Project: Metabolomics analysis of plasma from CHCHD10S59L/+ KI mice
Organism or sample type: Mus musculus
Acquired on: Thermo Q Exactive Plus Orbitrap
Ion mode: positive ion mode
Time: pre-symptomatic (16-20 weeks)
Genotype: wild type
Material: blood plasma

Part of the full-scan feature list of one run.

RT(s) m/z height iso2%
159 406.226 3.9e5 -
159 216.124 6.8e5 -
159 347.180 4.1e5 -
159 304.165 3.1e5 -
159 548.345 3.4e5 -
160 155.086 1.1e6 -
160 185.133 8.2e5 -
160 156.094 5.6e5 -
160 173.133 4.0e5 -
160 284.332 5.5e5 -
160 132.066 5.0e5 -
160 227.144 1.8e6 -
160 128.063 1.3e6 -
160 394.225 4.8e5 -
160 533.650 4.3e5 -
160 223.149 4.2e5 -
160 327.202 3.5e5 -
160 627.537 2.2e6 -
160 448.236 2.0e6 -
160 225.164 5.7e5 -
160 195.117 3.8e5 -
161 145.101 1.2e6 -
161 210.136 5.1e5 -
161 559.343 5.0e5 -
161 393.222 1.3e6 -
161 344.229 6.6e5 -
161 141.070 1.1e6 -
161 131.086 8.7e5 -
161 253.101 4.8e5 -
161 449.227 4.5e5 -
161 293.227 4.3e5 -
161 502.292 4.0e5 -
161 170.109 3.7e5 -
162 126.022 2.0e6 -
162 519.299 1.4e6 -
162 319.243 1.3e6 -
162 211.149 7.7e5 -
162 483.290 3.9e5 -
162 352.159 3.6e5 -
162 213.164 8.5e5 -
162 425.191 4.7e5 -
162 295.207 3.7e5 -
162 187.149 3.1e5 -
162 302.168 8.5e5 -
162 197.133 5.8e5 -
162 228.147 3.9e5 -
163 157.102 1.9e6 -
163 199.148 1.4e6 -
163 159.117 1.2e6 -
163 118.066 7.7e5 -
163 194.109 4.6e5 -
163 167.086 4.4e5 -
163 107.086 3.7e5 -
163 183.117 1.4e6 -
163 147.117 5.0e5 -
163 185.097 4.1e5 -
163 61.041 1.2e6 -
163 119.086 1.0e6 -
163 181.102 4.3e5 -
163 114.067 4.2e5 -
163 241.159 3.2e5 -
163 208.064 1.1e6 -
163 221.196 5.9e5 -
163 241.196 3.9e5 -
164 149.024 5.8e5 -
164 532.348 3.8e5 -
164 237.164 3.7e5 -
164 105.070 1.1e6 -
164 533.000 3.8e5 -
164 103.055 3.4e5 -
165 157.102 1.3e6 -
166 221.026 1.0e6 -
166 234.098 3.2e5 -
166 116.071 2.4e6 -
166 372.139 3.1e5 -
167 95.086 3.8e5 -
167 449.228 3.5e5 -
168 531.346 1.8e6 -
168 71.991 4.6e5 -
168 756.376 3.4e5 -
168 392.210 3.2e5 -
168 477.192 2.1e6 41
168 223.989 4.0e5 -
168 60.045 7.9e5 -
168 515.288 6.4e5 -
168 561.359 2.2e6 -
168 544.322 1.8e6 -
168 531.312 7.1e5 -
168 599.505 4.7e5 -
168 164.053 4.2e5 -
168 220.852 3.7e5 -
168 224.104 3.7e5 -
168 205.079 3.4e5 -
168 359.180 3.3e5 -
169 514.285 2.0e6 -
169 219.096 1.3e6 -
169 497.278 7.4e5 -
169 305.169 4.5e5 -
169 77.039 4.5e5 -
169 460.253 4.4e5 -
